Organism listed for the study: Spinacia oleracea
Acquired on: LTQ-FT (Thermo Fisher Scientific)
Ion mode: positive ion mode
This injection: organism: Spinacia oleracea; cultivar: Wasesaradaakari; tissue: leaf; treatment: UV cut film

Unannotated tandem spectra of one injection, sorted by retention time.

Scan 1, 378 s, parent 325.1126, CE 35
mz 127.094 intens 5
mz 145.179 intens 6
mz 162.999 intens 10
mz 212.182 intens 3
mz 252.811 intens 4
mz 259.042 intens 3
mz 262.036 intens 3
mz 268.138 intens 100
mz 269.176 intens 29
mz 270.986 intens 9
mz 288.835 intens 22
mz 307.102 intens 3

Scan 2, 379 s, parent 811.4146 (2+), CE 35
mz 308.199 intens 3
mz 666.055 intens 23
mz 667.001 intens 4
mz 680.065 intens 73
mz 680.886 intens 10
mz 722.601 intens 18
mz 723.490 intens 3
mz 727.602 intens 7
mz 736.541 intens 100
mz 737.439 intens 13
mz 788.023 intens 15
mz 793.518 intens 8
mz 994.290 intens 5
mz 1065.427 intens 10
mz 1066.467 intens 6
mz 1164.466 intens 20
mz 1165.445 intens 14
mz 1166.457 intens 4
mz 1221.460 intens 11
mz 1222.443 intens 11

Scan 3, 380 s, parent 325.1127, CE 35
mz 127.142 intens 13
mz 145.100 intens 15
mz 162.904 intens 23
mz 212.118 intens 3
mz 223.169 intens 4
mz 247.071 intens 4
mz 253.010 intens 15
mz 259.075 intens 11
mz 268.166 intens 86
mz 269.247 intens 33
mz 271.097 intens 39
mz 287.308 intens 3
mz 288.211 intens 19
mz 288.908 intens 100
mz 306.933 intens 11

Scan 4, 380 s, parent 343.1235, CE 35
mz 259.802 intens 5
mz 275.034 intens 10
mz 299.077 intens 4
mz 307.272 intens 8
mz 315.227 intens 10
mz 325.111 intens 100
mz 326.110 intens 27
mz 327.747 intens 12
mz 328.913 intens 3

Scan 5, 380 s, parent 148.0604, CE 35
mz 102.104 intens 20
mz 130.086 intens 100

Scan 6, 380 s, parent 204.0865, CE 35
mz 96.085 intens 17
mz 114.105 intens 54
mz 126.099 intens 47
mz 144.115 intens 10
mz 150.122 intens 6
mz 156.153 intens 34
mz 162.162 intens 9
mz 168.168 intens 100
mz 186.040 intens 56

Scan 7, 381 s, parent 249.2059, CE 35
mz 173.219 intens 100
mz 174.992 intens 8
mz 193.203 intens 4
mz 202.176 intens 7
mz 212.978 intens 3
mz 214.159 intens 13
mz 230.976 intens 24
mz 232.078 intens 11

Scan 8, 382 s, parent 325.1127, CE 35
mz 127.152 intens 12
mz 145.012 intens 14
mz 163.024 intens 21
mz 199.137 intens 3
mz 223.055 intens 8
mz 247.146 intens 4
mz 253.064 intens 16
mz 258.215 intens 4
mz 259.003 intens 18
mz 268.210 intens 17
mz 269.213 intens 8
mz 271.015 intens 40
mz 288.310 intens 33
mz 288.950 intens 100
mz 306.968 intens 10

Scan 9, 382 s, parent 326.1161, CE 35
mz 145.117 intens 3
mz 163.020 intens 5
mz 164.072 intens 3
mz 254.087 intens 8
mz 259.893 intens 9
mz 268.132 intens 25
mz 269.145 intens 100
mz 270.135 intens 7
mz 272.165 intens 16
mz 282.057 intens 20
mz 288.932 intens 6
mz 289.791 intens 56
mz 307.967 intens 5

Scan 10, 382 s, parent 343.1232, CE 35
mz 127.170 intens 6
mz 163.160 intens 4
mz 180.961 intens 7
mz 224.041 intens 5
mz 258.315 intens 5
mz 272.050 intens 6
mz 274.182 intens 3
mz 288.896 intens 25
mz 289.893 intens 22
mz 300.099 intens 3
mz 301.315 intens 5
mz 307.037 intens 5
mz 315.192 intens 12
mz 324.337 intens 26
mz 325.051 intens 100
mz 326.029 intens 66
mz 333.738 intens 4

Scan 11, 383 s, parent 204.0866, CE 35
mz 96.131 intens 18
mz 114.063 intens 60
mz 138.110 intens 27
mz 150.148 intens 7
mz 156.086 intens 28
mz 168.145 intens 100
mz 186.043 intens 58

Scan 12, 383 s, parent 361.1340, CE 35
mz 286.156 intens 8
mz 296.275 intens 3
mz 297.137 intens 9
mz 325.867 intens 13
mz 328.167 intens 35
mz 328.983 intens 5
mz 330.851 intens 13
mz 332.727 intens 5
mz 343.229 intens 7
mz 345.046 intens 20
mz 346.150 intens 100
mz 347.262 intens 7

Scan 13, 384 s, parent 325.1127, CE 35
mz 127.071 intens 11
mz 145.062 intens 13
mz 163.016 intens 18
mz 199.127 intens 3
mz 222.995 intens 6
mz 247.094 intens 5
mz 253.027 intens 14
mz 259.026 intens 15
mz 268.172 intens 9
mz 269.234 intens 5
mz 270.981 intens 39
mz 288.232 intens 20
mz 288.994 intens 100
mz 307.147 intens 7

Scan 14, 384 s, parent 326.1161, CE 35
mz 163.093 intens 3
mz 213.130 intens 3
mz 268.330 intens 26
mz 269.207 intens 100
mz 270.285 intens 8
mz 272.098 intens 7
mz 282.078 intens 17
mz 288.907 intens 9
mz 290.014 intens 20

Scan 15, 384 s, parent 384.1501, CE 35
mz 271.112 intens 3
mz 288.341 intens 4
mz 289.021 intens 7
mz 324.927 intens 100

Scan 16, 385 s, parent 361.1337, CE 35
mz 181.122 intens 3
mz 232.268 intens 3
mz 286.351 intens 4
mz 297.126 intens 10
mz 325.242 intens 3
mz 326.233 intens 16
mz 328.080 intens 21
mz 329.195 intens 4
mz 331.119 intens 23
mz 343.260 intens 5
mz 344.959 intens 21
mz 346.110 intens 100
mz 347.086 intens 6

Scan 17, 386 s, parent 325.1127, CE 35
mz 145.080 intens 13
mz 163.019 intens 18
mz 199.093 intens 3
mz 216.956 intens 4
mz 223.065 intens 7
mz 247.001 intens 5
mz 253.016 intens 18
mz 258.915 intens 18
mz 268.161 intens 5
mz 269.178 intens 4
mz 271.066 intens 41
mz 288.207 intens 28
mz 288.910 intens 100
mz 307.009 intens 10

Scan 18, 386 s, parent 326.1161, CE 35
mz 268.125 intens 31
mz 269.113 intens 100
mz 270.124 intens 11
mz 282.154 intens 4
mz 288.956 intens 13
mz 289.946 intens 13

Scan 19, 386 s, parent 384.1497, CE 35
mz 288.224 intens 3
mz 289.011 intens 9
mz 324.961 intens 100

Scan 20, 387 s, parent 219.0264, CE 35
mz 132.083 intens 56
mz 147.140 intens 7
mz 159.037 intens 4
mz 162.186 intens 5
mz 163.038 intens 4
mz 171.973 intens 5
mz 172.803 intens 7
mz 175.127 intens 4
mz 177.192 intens 19
mz 183.071 intens 5
mz 184.070 intens 6
mz 189.937 intens 5
mz 191.087 intens 9
mz 201.080 intens 100
mz 203.225 intens 19

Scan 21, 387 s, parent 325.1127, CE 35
mz 145.063 intens 13
mz 162.946 intens 16
mz 216.904 intens 3
mz 223.054 intens 6
mz 247.008 intens 4
mz 253.076 intens 15
mz 258.882 intens 17
mz 268.137 intens 10
mz 269.276 intens 6
mz 270.995 intens 33
mz 288.204 intens 13
mz 288.850 intens 100
mz 307.039 intens 8

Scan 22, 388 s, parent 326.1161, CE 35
mz 127.155 intens 5
mz 145.019 intens 3
mz 146.114 intens 4
mz 162.924 intens 5
mz 223.787 intens 5
mz 253.814 intens 10
mz 259.943 intens 10
mz 268.093 intens 18
mz 269.162 intens 100
mz 270.137 intens 10
mz 271.277 intens 3
mz 272.061 intens 20
mz 282.145 intens 18
mz 289.208 intens 13
mz 289.989 intens 54
mz 308.042 intens 5

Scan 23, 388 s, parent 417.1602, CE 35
mz 163.135 intens 28
mz 171.112 intens 4
mz 255.074 intens 100
mz 288.242 intens 3
mz 325.151 intens 6

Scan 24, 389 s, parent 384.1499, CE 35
mz 198.116 intens 7
mz 204.248 intens 4
mz 247.272 intens 3
mz 270.820 intens 6
mz 288.147 intens 17
mz 288.911 intens 4
mz 325.059 intens 100
mz 366.024 intens 6
mz 367.682 intens 4

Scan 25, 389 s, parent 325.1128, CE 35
mz 145.111 intens 13
mz 163.118 intens 17
mz 199.084 intens 4
mz 216.939 intens 4
mz 223.108 intens 6
mz 247.142 intens 5
mz 253.172 intens 13
mz 258.787 intens 18
mz 268.158 intens 12
mz 269.133 intens 8
mz 270.958 intens 34
mz 288.292 intens 21
mz 288.915 intens 100
mz 306.995 intens 10

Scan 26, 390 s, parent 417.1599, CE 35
mz 163.031 intens 19
mz 254.880 intens 100
mz 399.150 intens 3

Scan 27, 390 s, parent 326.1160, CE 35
mz 236.118 intens 6
mz 254.141 intens 4
mz 259.858 intens 4
mz 268.263 intens 22
mz 269.152 intens 100
mz 270.162 intens 9
mz 272.076 intens 5
mz 282.087 intens 18
mz 289.887 intens 21

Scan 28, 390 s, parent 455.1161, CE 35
mz 293.220 intens 46
mz 304.788 intens 46
mz 338.096 intens 100
mz 436.976 intens 46

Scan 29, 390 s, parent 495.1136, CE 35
mz 158.142 intens 39
mz 177.160 intens 33
mz 274.319 intens 98
mz 291.037 intens 62
mz 333.336 intens 29
mz 335.240 intens 39
mz 349.155 intens 100
mz 357.252 intens 20
mz 368.379 intens 50
mz 374.910 intens 28
mz 389.163 intens 92
mz 412.902 intens 95
mz 476.317 intens 52
mz 477.259 intens 26

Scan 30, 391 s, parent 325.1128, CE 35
mz 145.034 intens 14
mz 163.116 intens 17
mz 216.982 intens 4
mz 223.027 intens 5
mz 247.086 intens 5
mz 253.075 intens 15
mz 258.952 intens 16
mz 268.170 intens 54
mz 269.250 intens 17
mz 270.965 intens 36
mz 288.148 intens 18
mz 288.888 intens 100
mz 306.966 intens 9

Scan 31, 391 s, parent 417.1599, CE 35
mz 162.965 intens 27
mz 237.169 intens 5
mz 255.071 intens 100
mz 325.021 intens 6

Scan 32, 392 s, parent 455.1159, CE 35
mz 292.702 intens 100
mz 293.307 intens 18

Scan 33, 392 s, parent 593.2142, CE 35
mz 177.065 intens 100
mz 236.802 intens 5
mz 255.093 intens 68
mz 381.396 intens 3
mz 416.509 intens 45
mz 457.199 intens 6
mz 475.928 intens 3
mz 477.231 intens 6

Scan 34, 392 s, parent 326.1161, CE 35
mz 128.155 intens 4
mz 144.990 intens 10
mz 145.841 intens 3
mz 162.818 intens 8
mz 163.999 intens 6
mz 223.746 intens 4
mz 236.016 intens 26
mz 248.011 intens 4
mz 253.868 intens 12
mz 259.910 intens 6
mz 268.123 intens 29
mz 269.212 intens 100
mz 270.172 intens 13
mz 271.990 intens 22
mz 282.013 intens 17
mz 288.158 intens 5
mz 289.725 intens 73
mz 307.975 intens 11
mz 317.049 intens 5

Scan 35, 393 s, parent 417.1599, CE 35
mz 254.987 intens 100
mz 337.183 intens 37
mz 401.966 intens 49

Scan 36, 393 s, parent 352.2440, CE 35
mz 118.207 intens 8
mz 235.080 intens 100

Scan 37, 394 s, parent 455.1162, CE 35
mz 238.949 intens 32
mz 292.939 intens 100
mz 336.133 intens 23
mz 364.304 intens 18

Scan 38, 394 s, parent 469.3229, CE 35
mz 235.106 intens 57
mz 351.846 intens 100

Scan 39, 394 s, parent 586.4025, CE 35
mz 352.104 intens 100
mz 468.969 intens 52
mz 511.685 intens 55

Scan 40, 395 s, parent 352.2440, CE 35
mz 118.153 intens 6
mz 235.110 intens 100
